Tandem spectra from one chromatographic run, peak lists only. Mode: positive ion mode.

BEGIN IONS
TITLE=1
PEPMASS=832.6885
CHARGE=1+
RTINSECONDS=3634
92.878 5
184.073 100
276.028 6
276.135 6
297.047 6
309.106 5
325.242 5
361.277 5
374.914 5
379.841 5
387.290 12
416.874 5
483.677 6
513.559 5
556.768 5
633.542 7
761.790 6
END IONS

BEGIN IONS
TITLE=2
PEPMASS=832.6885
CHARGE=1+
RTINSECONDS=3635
184.080 14
348.399 3
361.336 12
387.307 26
442.348 3
444.382 3
446.386 59
472.383 100
492.434 4
494.723 6
604.719 3
647.752 9
653.607 5
734.620 6
772.917 11
773.623 15
789.692 8
803.312 17
814.707 9
815.602 3
816.612 4
824.077 4
END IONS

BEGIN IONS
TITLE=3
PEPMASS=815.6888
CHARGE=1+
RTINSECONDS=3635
184.045 100
185.059 22
186.092 4
717.436 3
756.680 5
797.726 22
END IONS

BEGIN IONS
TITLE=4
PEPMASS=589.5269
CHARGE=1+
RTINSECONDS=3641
123.116 28
265.217 47
266.215 12
277.245 16
295.283 61
309.285 41
341.360 44
476.544 72
527.352 15
529.730 60
531.466 39
570.172 61
571.621 100
585.309 65
END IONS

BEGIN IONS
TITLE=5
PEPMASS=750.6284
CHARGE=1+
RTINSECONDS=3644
183.981 100
185.049 16
186.006 12
309.251 3
384.159 2
388.426 1
389.158 2
495.562 8
507.517 3
518.400 2
567.484 5
579.510 3
588.478 1
603.697 4
626.712 8
627.648 22
653.512 45
692.824 5
708.736 2
733.525 8
END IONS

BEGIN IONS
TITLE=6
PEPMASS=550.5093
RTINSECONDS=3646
102.049 16
106.886 23
107.049 100
108.052 27
132.896 18
137.849 15
148.095 14
149.060 65
150.063 40
184.073 47
192.773 18
205.086 16
225.018 18
266.033 19
289.752 19
298.131 18
498.435 18
522.005 18
END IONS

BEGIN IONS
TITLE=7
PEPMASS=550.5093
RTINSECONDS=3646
426.338 11
495.263 100
509.127 12
526.107 14
END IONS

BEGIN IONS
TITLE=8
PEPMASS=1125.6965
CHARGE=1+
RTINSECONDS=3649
414.966 2
511.026 6
842.604 3
899.338 30
954.893 6
955.531 100
1011.653 84
1013.372 7
1023.631 3
1065.450 13
1067.711 15
1082.149 7
1108.221 12
END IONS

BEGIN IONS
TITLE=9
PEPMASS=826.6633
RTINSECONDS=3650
184.020 100
185.009 17
186.039 11
492.372 4
513.207 3
527.450 2
530.321 9
532.615 3
558.362 3
591.724 7
630.653 5
641.724 5
659.659 2
662.819 2
664.851 5
685.605 50
764.115 5
766.848 7
767.542 21
808.806 5
813.847 2
818.171 9
END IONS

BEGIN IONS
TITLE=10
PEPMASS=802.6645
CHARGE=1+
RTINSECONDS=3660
184.009 100
185.090 20
186.053 11
509.586 1
519.500 1
538.547 1
659.862 2
661.580 14
759.649 9
END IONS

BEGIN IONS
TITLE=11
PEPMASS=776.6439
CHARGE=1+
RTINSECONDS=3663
184.016 100
184.989 27
186.010 13
591.678 2
END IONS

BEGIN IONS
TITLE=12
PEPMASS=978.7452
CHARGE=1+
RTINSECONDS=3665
591.648 2
619.642 2
633.735 4
634.877 12
635.865 5
636.942 5
652.783 2
686.719 2
696.618 2
697.491 5
725.771 2
773.888 3
784.578 2
796.630 26
797.769 2
814.907 2
855.704 5
919.733 6
932.566 4
958.952 6
960.774 100
961.477 5
END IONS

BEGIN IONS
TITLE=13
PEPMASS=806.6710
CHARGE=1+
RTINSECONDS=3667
184.057 3
264.287 25
278.199 16
359.184 3
387.353 18
420.386 81
446.406 12
448.431 8
464.384 3
492.415 8
493.352 5
550.562 3
614.723 6
626.646 100
628.747 12
644.654 30
665.516 5
682.867 3
747.620 8
763.509 15
776.979 3
788.656 25
END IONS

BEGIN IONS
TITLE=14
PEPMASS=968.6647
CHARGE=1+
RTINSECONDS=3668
379.401 15
428.163 29
464.284 18
603.149 11
626.622 55
658.755 11
686.684 33
725.709 14
769.667 21
823.519 12
835.784 21
855.595 26
880.926 13
887.544 17
908.383 100
909.767 41
914.208 21
925.790 15
931.905 12
938.129 58
949.907 86
950.943 18
END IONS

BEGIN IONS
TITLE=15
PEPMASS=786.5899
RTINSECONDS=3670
184.078 100
197.950 3
341.313 4
490.212 2
503.092 19
505.132 5
522.441 4
532.403 5
536.567 3
640.753 6
688.582 11
727.517 3
768.765 31
END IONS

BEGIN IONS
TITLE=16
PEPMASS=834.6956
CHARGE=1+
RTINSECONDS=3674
146.982 9
184.073 100
185.077 9
207.997 4
221.827 2
241.861 3
245.270 3
292.782 3
292.987 3
297.311 3
522.070 2
632.618 3
633.592 3
651.475 20
706.160 3
706.444 3
747.485 13
775.563 8
832.345 3
END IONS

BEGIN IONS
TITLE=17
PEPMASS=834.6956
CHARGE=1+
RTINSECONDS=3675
390.277 9
418.457 8
446.373 8
473.479 8
565.278 7
629.729 8
635.477 8
649.619 26
651.603 49
652.657 9
665.895 10
693.733 41
711.677 15
736.835 9
747.628 19
774.509 8
775.631 100
776.706 100
791.141 9
805.310 8
816.815 20
817.795 7
END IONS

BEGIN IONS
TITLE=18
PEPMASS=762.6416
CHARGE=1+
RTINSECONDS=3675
183.969 100
185.100 5
294.318 3
296.296 4
322.315 8
350.963 7
409.044 3
427.297 2
475.442 5
484.137 3
491.360 3
509.038 5
511.303 4
590.232 2
616.707 5
617.781 14
638.714 7
639.734 14
664.781 4
719.641 3
727.391 5
759.453 2
END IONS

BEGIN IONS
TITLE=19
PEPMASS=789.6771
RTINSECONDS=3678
184.030 100
185.055 7
420.513 7
463.194 6
505.112 9
665.690 30
730.588 2
746.504 10
772.030 20
784.398 7
END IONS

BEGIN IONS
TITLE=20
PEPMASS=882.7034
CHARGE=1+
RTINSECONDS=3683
393.157 18
488.299 31
497.334 15
518.182 32
533.238 17
568.697 15
614.649 14
641.472 13
642.449 83
699.605 100
797.749 22
823.744 99
825.878 67
826.712 31
837.134 15
847.192 12
856.342 19
859.436 21
860.695 28
864.199 20
865.361 13
874.360 13
END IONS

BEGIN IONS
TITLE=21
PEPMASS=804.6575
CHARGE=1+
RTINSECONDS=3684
104.107 1
120.966 6
125.000 3
145.997 1
164.008 13
184.073 100
185.077 26
186.077 21
187.081 4
307.298 2
465.235 1
493.268 3
641.585 1
663.567 7
761.544 10
END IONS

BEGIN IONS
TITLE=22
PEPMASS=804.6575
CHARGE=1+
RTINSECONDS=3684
184.078 17
185.100 6
186.086 4
187.088 2
385.183 2
414.422 4
420.377 4
492.372 3
511.448 2
536.307 2
539.424 2
591.509 2
619.725 10
661.744 3
663.715 17
681.646 10
745.483 3
761.590 100
762.612 5
783.733 2
786.555 3
787.192 2
END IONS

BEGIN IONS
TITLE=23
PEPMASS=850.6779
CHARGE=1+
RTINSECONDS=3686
183.992 70
423.445 4
564.447 3
667.600 4
709.644 100
710.701 3
752.597 1
790.817 3
791.636 11
807.739 1
END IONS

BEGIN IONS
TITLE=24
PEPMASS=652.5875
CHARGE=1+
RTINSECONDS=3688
355.162 39
622.809 11
623.748 23
624.564 17
627.634 25
631.316 16
634.660 100
636.254 11
638.259 27
643.000 30
645.307 14
END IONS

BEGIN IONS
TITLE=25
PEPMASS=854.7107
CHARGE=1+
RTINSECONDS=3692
184.028 57
669.589 39
671.680 6
711.738 12
712.937 12
713.702 42
731.878 5
756.686 6
795.557 100
796.521 19
811.744 11
812.783 6
813.844 5
816.792 7
817.814 9
836.764 33
837.632 14
END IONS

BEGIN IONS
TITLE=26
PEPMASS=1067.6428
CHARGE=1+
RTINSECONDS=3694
151.960 5
193.238 5
207.186 5
224.990 5
366.279 5
390.033 11
401.313 4
409.150 6
413.361 4
500.788 5
519.089 4
553.048 4
588.113 6
680.160 5
787.332 18
843.390 88
899.456 86
955.517 100
976.631 6
1011.576 18
END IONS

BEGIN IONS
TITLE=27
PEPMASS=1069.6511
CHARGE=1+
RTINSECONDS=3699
105.913 6
109.979 6
122.889 5
135.858 6
151.011 7
393.023 7
400.320 7
572.129 6
614.067 6
756.172 7
844.401 35
845.403 56
873.823 6
880.112 7
882.346 7
900.461 36
901.464 86
956.519 21
957.524 100
975.103 7
1013.577 13
END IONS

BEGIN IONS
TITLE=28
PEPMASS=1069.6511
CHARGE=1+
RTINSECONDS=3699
956.559 4
957.584 14
1012.691 15
1013.624 100
1014.422 4
END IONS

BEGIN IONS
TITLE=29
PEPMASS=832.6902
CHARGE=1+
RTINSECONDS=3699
184.060 70
355.179 8
359.272 11
387.391 17
446.422 58
472.450 6
474.407 100
492.493 18
510.207 5
591.732 7
647.690 59
650.653 5
677.584 7
709.580 11
772.739 9
773.706 17
774.703 26
782.755 6
789.628 16
804.157 8
814.600 31
815.906 9
END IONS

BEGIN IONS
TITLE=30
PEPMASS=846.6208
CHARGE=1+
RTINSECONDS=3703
104.107 1
120.966 2
125.000 3
146.982 16
164.008 3
184.073 100
185.077 8
186.077 8
187.081 2
387.290 2
641.587 5
661.608 2
663.568 15
683.595 2
705.578 7
733.278 2
734.277 4
787.561 22
789.332 2
790.340 12
END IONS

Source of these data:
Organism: Homo sapiens
MS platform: LTQ Orbitrap Velos
Preparation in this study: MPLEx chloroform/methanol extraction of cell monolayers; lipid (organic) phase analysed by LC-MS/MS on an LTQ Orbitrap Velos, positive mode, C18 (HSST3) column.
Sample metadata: material: cultured lung cells, lipid extract; treatment: pandemic H1N1 influenza virus (Cal04); time: 12 h; extract: MPLEx chloroform/methanol, organic phase (lipids); method: lipidomics LC-MS/MS, positive mode, C18 column, LTQ Orbitrap Velos; strain: Calu-3
Dataset: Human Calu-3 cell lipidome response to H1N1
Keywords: omics, lipidomics, H7N9
